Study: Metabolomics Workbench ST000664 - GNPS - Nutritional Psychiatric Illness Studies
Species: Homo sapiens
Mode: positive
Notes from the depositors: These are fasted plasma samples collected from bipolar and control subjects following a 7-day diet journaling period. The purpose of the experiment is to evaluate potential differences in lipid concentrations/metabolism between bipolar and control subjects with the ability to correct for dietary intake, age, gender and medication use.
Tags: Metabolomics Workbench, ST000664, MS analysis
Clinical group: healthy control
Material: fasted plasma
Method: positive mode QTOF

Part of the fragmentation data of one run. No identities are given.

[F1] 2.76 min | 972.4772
525.1791:2 581.2385:16 637.3028:100 638.3087:2 654.3260:24 972.4793:16

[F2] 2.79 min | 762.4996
295.1941:17 313.2036:4 369.2318:6 387.2422:2 414.2162:1 430.2549:2 431.2468:1 432.2261:68 450.2363:3 607.4570:2 625.4783:3 626.4702:2 699.5039:5 700.5135:7 702.5148:2 762.5031:100

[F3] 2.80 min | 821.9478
353.2645:2 525.1783:2 581.2421:15 637.3043:81 638.3079:3 640.3162:1 648.2988:2 654.3303:18 654.3742:1 656.8091:22 657.3105:2 659.2866:100 659.3655:1 660.2846:2 660.3088:1 677.3065:2 821.9448:4

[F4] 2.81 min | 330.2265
55.0562:4 57.0705:3 67.0522:5 91.0537:58 91.0668:8 105.0645:2 119.0789:7 121.0289:4 123.1113:2 139.1081:8 149.0236:100 151.1108:2 161.1302:4 205.0869:28 211.1318:7 267.1898:14 277.2234:8 295.2284:45 313.1454:86 313.2602:9

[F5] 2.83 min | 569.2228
238.9972:9 509.2361:1 533.4645:4 534.4396:7 534.4755:1 552.4571:3 569.2239:100

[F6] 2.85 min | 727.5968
59.0622:10 184.0808:1 195.0343:2 397.2685:1 563.2589:1 607.4650:1 630.4927:1 637.2991:3 667.4783:1 727.5951:100

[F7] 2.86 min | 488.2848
232.9924:1 295.1953:54 296.2021:1 313.2125:10 369.2269:10 429.2520:100 430.2425:4 430.2660:2 447.2624:11 471.3341:2 488.2783:4

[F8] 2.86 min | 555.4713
59.0620:21 73.0476:1 100.1102:1 131.0833:1 223.0625:6 224.0638:4 225.1152:1 266.9942:2 267.0077:3 281.0487:7 282.0351:2 282.0573:3 342.0119:1 355.0735:5 356.0658:9 371.0984:5 372.0944:12 372.1107:11 377.2007:3 398.3751:1 420.1899:2 421.1935:4 451.2326:41 497.2776:24 538.4247:2 538.4457:2 553.4814:4 555.4652:100

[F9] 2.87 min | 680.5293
184.0705:10 231.1445:6 239.2406:19 240.2394:18 241.2390:14 257.2456:6 295.1938:6 313.2704:74 314.2777:99 315.2808:48 331.2850:92 332.2910:96 333.2863:100 348.3120:40 349.3148:49 349.3446:4 350.2559:70 350.3111:29 387.2357:8 495.2639:23 515.3976:88 515.4269:5 551.3244:16 607.3869:26 622.4069:10 642.4729:7 663.4453:53 663.5287:5

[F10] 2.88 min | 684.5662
353.2658:100 354.2695:98

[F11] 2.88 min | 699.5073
59.0609:1 295.1946:36 313.1945:2 313.2091:6 351.2166:3 354.2743:1 369.1729:1 369.2401:56 369.3000:3 387.2401:26 405.2567:1 429.2515:2 429.2630:2 461.2645:3 494.3732:2 534.3781:2 582.2462:1 601.5320:1 607.4620:29 625.4631:37 636.3970:2 639.1646:1 639.2234:4 639.2979:4 639.3364:6 639.4757:16 639.5197:2 699.5051:100

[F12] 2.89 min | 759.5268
184.0729:4 185.0707:1 295.1951:25 313.2066:7 369.2314:13 387.2412:7 429.2521:100 447.2494:2 447.2650:3 461.2760:2 551.4333:1 607.4605:10 625.4657:13 699.5047:38 759.5304:97

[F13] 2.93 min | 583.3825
59.0630:2 116.9682:8 134.9783:3 151.0738:7 152.9910:1 169.0397:1 191.1082:3 195.0356:100 205.1240:2 284.2706:2 295.1917:1 305.0930:2 310.9938:2 317.0795:3 329.0094:8 353.0403:2 371.0556:94 389.0656:47 415.3582:16 525.3752:3 548.4708:2 565.0805:16 565.1623:1 583.3893:45

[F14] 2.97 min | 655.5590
59.0630:7 337.0219:1 393.0845:2 394.0817:1 525.1772:3 526.1791:9 581.2393:6 582.2420:36 637.3005:2 638.3054:100 655.5551:56

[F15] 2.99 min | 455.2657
59.0602:1 149.0278:3 232.9811:1 261.1095:3 305.2200:3 321.2109:100 335.2310:4 339.2198:14 353.2409:5 365.2372:4 395.2484:29 395.2766:1 420.3505:4 455.2654:60

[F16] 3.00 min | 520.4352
81.0746:6 89.0623:2 95.0871:4 104.1116:6 133.0870:3 135.1189:2 161.1361:4 177.1247:3 184.0720:20 205.1554:4 223.1677:12 223.1837:2 235.1361:3 239.1629:7 251.2051:5 277.2200:6 279.2351:35 285.2589:2 291.2311:4 326.2651:4 391.2799:8 449.3883:5 467.3913:17 485.3940:18 485.4200:3 502.3576:6 503.4084:86 520.4279:100

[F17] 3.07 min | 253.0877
59.0634:41 88.9382:3 114.9539:3 116.9685:63 134.9788:6 152.9897:2 177.0271:1 195.0364:100 253.0881:11

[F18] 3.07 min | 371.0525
59.0622:11 116.9692:26 129.0547:3 130.9843:2 184.8603:5 195.0337:69 241.1775:1 265.0147:2 266.9973:14 310.3090:2 311.0059:19 329.0054:21 353.0293:1 353.0518:6 371.0529:100

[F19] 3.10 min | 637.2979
59.0620:2 147.1143:1 195.0342:4 227.0488:1 239.0518:2 337.0230:5 357.2248:1 393.0878:3 469.1234:2 525.1800:18 577.2700:1 581.2399:55 637.3056:100

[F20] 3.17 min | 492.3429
86.0976:1 125.0001:2 163.0079:1 166.0638:1 251.0463:4 307.1085:11 338.3427:1 363.1676:13 419.2313:3 432.2248:3 433.2683:4 433.2881:1 475.2722:1 475.2876:6 475.3129:3 490.7651:1 490.7854:1 492.3403:100

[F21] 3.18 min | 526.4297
89.0598:14 133.0769:6 133.0863:9 133.0908:6 177.1147:18 185.0761:14 283.1742:6 327.2038:93 509.1780:19 509.2051:4 526.4259:100

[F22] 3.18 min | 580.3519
116.9679:11 134.9787:4 195.0366:100 545.4544:3 562.5031:4 563.4608:4 580.3575:24

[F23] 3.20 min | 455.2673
59.0608:2 261.1094:3 261.1197:4 291.0374:4 321.2096:100 339.2204:16 395.2463:58 455.2667:81

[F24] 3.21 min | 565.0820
116.9690:5 152.9923:1 161.0289:5 195.0360:28 268.9532:7 286.9554:2 294.9940:2 310.9909:3 329.0074:12 353.0395:6 371.0523:100 565.0809:17

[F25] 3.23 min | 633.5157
59.0629:21 195.0339:8 299.1378:1 309.2047:1 351.3075:1 353.1922:2 353.2075:6 367.3043:3 439.1947:2 439.3175:1 532.2125:3 534.0178:3 534.3408:3 616.1598:1 633.5164:100

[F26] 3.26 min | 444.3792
59.0634:18 83.0899:3 98.9779:1 100.1129:12 250.1726:3 309.2109:20 310.2153:47 311.2954:2 315.1833:2 323.2262:24 324.2290:100 327.2216:3 328.2243:10 341.2380:7 342.2347:24 381.3714:2 383.2568:3 384.2507:32 384.2850:1 402.2566:4 409.3515:1 426.2410:1

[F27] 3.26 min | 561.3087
217.0179:100 367.2798:13 561.3112:28

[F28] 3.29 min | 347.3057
68.0606:9 75.0283:13 81.0687:3 109.1046:16 153.1422:14 195.0329:16 237.0894:18 253.2517:24 255.2585:47 255.2697:6 287.2221:45 329.2925:100 329.3098:55 347.3022:74

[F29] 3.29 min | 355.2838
57.0783:1 59.0601:5 67.0549:1 103.0736:3 165.0729:4 185.1008:4 243.0547:5 295.1986:2 338.2118:16 355.2845:100

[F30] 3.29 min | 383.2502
309.2152:2 323.2249:100 324.2224:3 341.2369:19 383.2515:22

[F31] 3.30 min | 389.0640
116.9677:29 134.9780:4 152.9869:2 195.0356:100 329.0076:1 329.2429:5 353.0437:2 371.0543:18 389.0652:6

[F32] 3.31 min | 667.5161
195.0384:1 309.2078:23 322.2351:2 323.2244:51 327.2181:5 341.2336:10 382.2610:1 383.2407:4 383.2596:3 473.3570:1 607.4941:44 607.5359:2 625.5067:3 649.5078:1 667.5152:100

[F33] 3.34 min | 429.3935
59.0631:40 95.0934:21 97.0702:6 116.9662:17 165.0906:32 189.1654:13 195.0397:46 217.0106:14 217.0212:14 235.0836:14 237.0732:19 281.2357:16 295.1926:41 300.1502:11 309.2479:11 371.0555:100 383.3316:49 394.3949:12 429.3941:20

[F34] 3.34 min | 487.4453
59.0625:72 142.9335:5 146.8706:10 175.0460:34 217.0168:19 307.2491:100 307.2675:22 309.2062:45 323.2178:54 325.2473:39 325.2584:23 329.2432:68 367.2472:25 367.2730:48 367.2906:25 383.2288:25 385.2832:63 385.3148:25 427.0197:95 427.2820:71 427.3024:90 427.3266:35 427.3470:35 445.0197:45 445.3388:54 445.3711:36 446.2487:27 487.4485:61

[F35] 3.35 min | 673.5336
195.0272:3 253.0895:2 315.2363:5 329.2419:100 367.2823:24 389.2690:9 479.3834:4 613.4083:3 613.5023:11 613.5226:6 615.4363:3 631.4958:3 631.5328:3 637.4379:2 673.5338:82

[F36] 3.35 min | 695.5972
59.0641:8 59.0735:1 217.0198:26 329.2402:7 350.3041:6 351.3082:100 351.3417:3 355.2206:3 373.2217:9 411.0466:62 429.0292:5 429.0511:1 455.3460:4 501.3514:3 501.3744:5 575.2908:4 580.5308:56 635.3861:5 635.4455:43 695.5942:20

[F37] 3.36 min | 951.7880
309.2145:7 323.2286:5 383.2495:4 607.4781:4 607.5036:12 625.5047:1 667.5177:100 667.5865:3 805.4900:2 891.7568:2 891.7870:6 951.7842:21

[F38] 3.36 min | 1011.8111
309.2131:8 619.5115:5 635.4590:10 667.4853:10 667.5161:100 667.5593:4 667.5828:2 668.5167:2 669.5260:10 727.2688:4 727.5127:11 727.5430:4 951.7610:4 951.7896:7 1011.8080:54

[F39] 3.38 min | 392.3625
59.0632:100 59.0898:2 98.9769:2 113.0569:4 116.9708:17 126.9286:7 149.0230:73 150.0272:25 162.1460:10 195.0369:11 197.0398:11 204.1888:20 234.1981:11 234.2125:18 279.1499:3 315.2809:7 351.2983:40 351.3119:22 357.2753:26 373.1605:8

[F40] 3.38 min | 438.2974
57.0747:2 59.0660:4 113.0006:18 133.0863:2 169.0246:81 177.1069:2 195.0371:3 239.1461:13 397.2592:5 403.2479:2 403.3783:11 421.2676:100 421.3375:9 421.3583:2 438.2957:19

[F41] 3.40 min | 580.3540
116.9678:10 134.9783:2 152.9864:3 195.0356:100 562.4823:2 580.3562:18

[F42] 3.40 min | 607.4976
59.0621:4 323.2238:100 341.2335:13 413.2698:16 549.3226:3 607.4901:59

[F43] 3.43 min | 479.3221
59.0631:43 314.9834:10 443.2754:3 443.4047:6 479.3244:100

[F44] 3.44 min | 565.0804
59.0611:1 116.9676:4 159.0206:1 195.0354:30 223.0429:2 268.9497:6 310.9928:4 329.0057:11 353.0434:7 369.8759:6 371.0545:100 453.1158:1 521.1984:3 547.3247:3 565.0784:14

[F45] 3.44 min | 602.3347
60.0648:6 81.0194:7 178.1146:7 217.0167:55 221.1719:48 250.1835:63 266.1714:45 294.1522:4 408.3033:100 455.3333:17 456.3451:28 481.2211:34 482.2077:57 542.1335:12 542.2632:6 543.2645:12 544.3226:18 567.3887:25 584.2931:6 602.3434:66

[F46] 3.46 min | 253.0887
59.0630:40 88.9375:3 114.9537:2 116.9680:66 134.9782:6 152.9886:2 195.0362:100 253.0883:10

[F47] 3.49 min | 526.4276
59.0609:1 89.0613:3 123.0817:1 133.0851:10 177.1121:6 179.1049:2 181.1190:1 184.0762:1 191.0692:1 195.0354:2 221.1363:3 227.1976:3 327.2004:36 332.2175:2 332.2818:2 337.2811:1 405.2146:1 433.3231:1 433.3467:4 453.1186:2 453.1358:1 466.2712:1 491.3643:1 509.2850:1 509.3703:1 509.4012:12 526.4290:100

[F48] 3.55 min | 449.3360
59.0636:100 59.0850:1 116.9696:6 195.0365:12 196.0399:1 197.0490:1 342.2945:3 342.3140:17 373.0614:4 414.3384:16 431.0010:5 431.3791:2 432.3216:4 432.3447:29 432.3851:5

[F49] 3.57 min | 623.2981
59.0624:18 195.0375:5 371.0543:14 411.2572:1 429.0358:1 429.1046:6 429.2270:1 429.2536:2 455.3197:1 561.1906:3 561.2524:1 561.2743:2 563.2134:1 563.2764:1 565.0672:1 565.0900:1 623.3004:100

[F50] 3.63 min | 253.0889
59.0629:38 88.9375:3 114.9537:2 116.9679:69 134.9787:5 152.9887:3 195.0358:100 253.0919:11

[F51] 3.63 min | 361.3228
57.0715:8 57.0767:2 71.0900:9 81.0681:8 85.1040:6 97.1041:7 98.1101:4 120.0889:2 154.9330:6 164.0715:23 195.0366:12 240.9858:50 258.9899:32 267.2620:22 268.2641:16 269.2727:54 287.2982:11 343.3086:100 343.3333:10
